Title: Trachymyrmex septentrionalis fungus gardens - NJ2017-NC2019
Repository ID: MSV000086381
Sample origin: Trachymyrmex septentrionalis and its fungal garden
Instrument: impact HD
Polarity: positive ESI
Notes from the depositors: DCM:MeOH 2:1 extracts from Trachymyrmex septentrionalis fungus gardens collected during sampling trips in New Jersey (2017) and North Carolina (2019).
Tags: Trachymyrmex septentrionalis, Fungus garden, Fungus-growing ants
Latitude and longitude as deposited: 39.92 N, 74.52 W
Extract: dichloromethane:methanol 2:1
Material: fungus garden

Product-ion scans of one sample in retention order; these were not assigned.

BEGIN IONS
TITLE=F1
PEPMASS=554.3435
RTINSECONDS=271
86.065 5
104.080 17
109.072 4
119.060 7
124.974 7
159.095 5
184.054 100
185.056 7
187.129 5
357.195 7
424.202 17
425.211 4
520.335 5
551.317 8
552.265 4
552.311 5
552.383 5
554.341 8
END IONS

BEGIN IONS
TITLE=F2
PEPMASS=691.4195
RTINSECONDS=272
357.196 100
358.199 23
359.207 4
375.207 32
376.211 7
END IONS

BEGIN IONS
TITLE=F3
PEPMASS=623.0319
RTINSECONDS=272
287.936 4
289.932 6
331.944 10
333.942 4
351.953 6
353.946 4
393.964 16
413.971 14
415.966 10
455.982 16
457.980 5
475.991 18
477.986 36
540.005 80
541.007 9
558.016 31
623.032 100
END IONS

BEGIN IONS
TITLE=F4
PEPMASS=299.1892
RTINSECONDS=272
105.041 12
109.074 19
129.044 15
131.060 21
133.077 37
143.061 14
145.078 52
155.063 100
156.068 13
159.095 11
169.080 22
171.097 15
183.097 26
197.115 44
198.119 10
211.131 49
253.181 46
299.190 16
END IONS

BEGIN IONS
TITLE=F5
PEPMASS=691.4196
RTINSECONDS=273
357.196 100
358.198 22
359.205 4
375.207 41
376.211 10
END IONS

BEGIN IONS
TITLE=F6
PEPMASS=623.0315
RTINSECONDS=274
287.936 4
289.931 5
290.915 4
331.943 11
351.952 6
353.948 6
393.963 18
395.959 5
413.970 12
415.966 12
455.985 18
457.978 5
475.990 21
477.986 36
540.005 90
541.007 10
558.016 29
623.032 100
END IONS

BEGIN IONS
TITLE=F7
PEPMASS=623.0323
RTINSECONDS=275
289.931 7
290.915 4
291.929 5
331.945 11
351.952 6
353.948 6
373.958 5
393.964 20
413.970 14
415.966 13
455.982 21
457.978 7
475.989 22
477.986 34
540.005 91
541.005 9
558.015 32
623.032 100
END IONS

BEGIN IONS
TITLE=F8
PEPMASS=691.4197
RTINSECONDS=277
357.196 100
358.199 23
359.204 5
375.207 21
376.210 5
END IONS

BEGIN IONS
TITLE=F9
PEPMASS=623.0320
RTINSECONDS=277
269.924 5
289.932 6
331.945 11
351.953 7
353.946 4
373.957 5
393.965 20
395.961 5
413.972 13
415.968 10
455.983 18
457.978 6
475.990 20
477.986 32
540.004 92
541.006 9
558.015 30
623.031 100
END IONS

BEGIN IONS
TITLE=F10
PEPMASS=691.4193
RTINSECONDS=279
357.196 100
358.199 24
359.203 4
375.207 21
376.211 5
END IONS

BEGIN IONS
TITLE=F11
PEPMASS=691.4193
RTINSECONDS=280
184.054 17
331.180 4
335.209 7
355.178 5
357.195 100
358.199 24
359.210 11
360.214 3
375.206 14
376.210 3
379.206 4
381.255 17
382.260 3
383.261 3
689.386 3
END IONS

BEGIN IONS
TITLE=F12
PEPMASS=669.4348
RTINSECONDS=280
184.055 3
291.220 7
301.205 6
317.199 3
318.290 5
319.216 4
331.178 6
332.184 4
333.193 12
335.210 100
336.214 19
337.224 12
357.196 14
358.198 6
359.208 3
666.386 3
667.404 7
END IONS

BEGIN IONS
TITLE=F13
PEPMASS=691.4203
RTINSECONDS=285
184.054 43
329.200 14
330.203 4
333.194 4
339.182 5
351.202 4
355.180 6
357.196 100
358.199 26
359.202 5
359.247 7
363.205 7
365.219 4
374.227 3
375.207 11
381.254 23
382.257 5
689.381 3
END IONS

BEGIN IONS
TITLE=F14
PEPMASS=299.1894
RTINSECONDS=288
117.044 15
131.061 20
133.077 65
141.046 15
143.062 22
145.078 15
155.063 94
159.095 29
169.081 29
171.097 12
173.112 23
183.098 26
197.115 53
199.130 12
210.124 13
211.131 52
253.181 100
254.186 17
END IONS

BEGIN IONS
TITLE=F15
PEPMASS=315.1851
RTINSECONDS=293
117.043 3
129.045 3
131.061 6
145.042 8
147.058 9
157.043 7
171.060 15
173.076 5
187.093 100
188.096 11
199.094 15
209.115 6
213.111 16
227.127 8
269.177 5
315.185 11
END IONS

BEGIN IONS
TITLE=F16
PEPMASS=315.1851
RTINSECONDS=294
129.046 4
131.061 6
145.042 8
147.058 8
157.043 8
171.059 16
172.066 3
173.076 4
187.093 100
188.096 11
199.093 15
209.116 5
213.111 16
227.127 9
269.177 4
315.185 11
END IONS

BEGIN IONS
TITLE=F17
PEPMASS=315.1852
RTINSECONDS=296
117.044 5
129.045 4
131.061 8
145.042 9
147.058 9
149.074 5
157.043 9
159.095 4
171.060 14
173.076 5
187.093 100
188.096 11
199.094 16
209.116 7
213.111 17
227.127 7
269.177 4
315.184 9
END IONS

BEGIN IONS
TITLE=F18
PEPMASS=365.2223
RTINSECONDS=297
91.025 5
109.073 6
131.059 5
145.081 6
147.022 14
147.093 5
149.109 7
152.055 5
205.106 7
211.134 6
219.120 10
221.098 100
222.103 15
236.124 13
277.127 8
347.206 8
363.178 5
365.223 20
END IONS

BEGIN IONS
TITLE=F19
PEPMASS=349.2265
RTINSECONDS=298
91.026 6
95.057 10
107.059 10
121.075 12
123.094 7
133.078 17
147.093 13
149.075 7
159.096 12
161.111 8
187.130 8
197.113 14
211.128 7
221.097 10
243.196 17
271.195 16
347.210 18
349.227 100
END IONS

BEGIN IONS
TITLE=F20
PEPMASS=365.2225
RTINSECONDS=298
108.998 5
109.073 5
123.054 5
131.059 4
133.074 5
137.036 5
145.079 6
147.094 5
151.051 4
163.089 7
219.117 7
221.098 100
222.102 12
236.120 8
257.175 4
363.202 7
363.239 5
365.224 18
END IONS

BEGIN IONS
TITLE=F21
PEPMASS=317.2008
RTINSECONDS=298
105.042 6
107.021 10
109.074 7
121.039 6
121.075 7
133.040 8
133.077 7
135.093 6
139.088 7
147.057 14
149.074 100
150.077 9
163.091 11
187.093 8
189.108 8
229.142 9
271.193 12
317.201 36
END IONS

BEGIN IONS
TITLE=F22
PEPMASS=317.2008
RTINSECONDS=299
105.042 8
107.022 8
107.058 8
121.076 7
133.040 9
133.077 12
139.088 8
145.077 7
147.058 13
149.073 100
150.077 9
163.090 10
173.076 7
187.093 9
189.108 6
269.177 6
271.193 10
317.201 26
END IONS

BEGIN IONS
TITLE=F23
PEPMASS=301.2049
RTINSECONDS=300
105.042 31
109.074 40
123.091 79
131.061 19
133.077 57
143.062 24
145.078 50
147.094 100
157.079 22
159.095 24
171.096 25
173.112 22
185.113 25
193.104 25
199.130 51
241.180 36
255.197 55
301.205 52
END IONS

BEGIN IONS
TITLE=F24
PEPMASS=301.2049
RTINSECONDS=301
105.042 24
109.074 44
123.091 79
131.061 19
133.077 56
143.062 25
145.078 43
147.094 100
157.079 20
159.095 23
171.097 25
173.112 20
185.113 24
193.103 24
199.130 45
241.180 47
255.197 47
301.205 44
END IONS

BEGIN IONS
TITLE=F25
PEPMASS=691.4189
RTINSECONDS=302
191.085 3
329.163 12
355.180 18
356.183 4
357.195 100
358.199 23
END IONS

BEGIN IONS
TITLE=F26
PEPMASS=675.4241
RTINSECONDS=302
191.086 4
301.204 4
323.189 20
324.192 5
329.163 12
339.183 7
341.199 48
342.203 10
343.215 5
347.211 8
355.180 12
357.196 100
358.199 22
359.202 3
END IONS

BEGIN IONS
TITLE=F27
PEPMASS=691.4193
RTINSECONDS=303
184.054 4
191.086 3
329.163 11
355.179 5
357.195 100
358.199 26
359.202 3
END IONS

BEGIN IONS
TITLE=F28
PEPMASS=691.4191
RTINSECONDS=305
191.086 3
329.163 12
357.196 100
358.199 24
359.203 3
END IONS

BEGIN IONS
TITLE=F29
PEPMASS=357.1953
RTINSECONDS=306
131.061 21
133.076 18
145.078 38
147.093 39
159.096 21
161.111 15
173.112 72
174.118 14
187.129 16
197.113 33
217.106 13
253.182 100
254.187 16
299.191 18
312.224 19
317.200 67
318.202 21
357.198 16
END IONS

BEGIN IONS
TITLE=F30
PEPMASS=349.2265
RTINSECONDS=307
91.025 4
119.023 18
133.077 3
147.021 100
148.025 7
349.227 26
END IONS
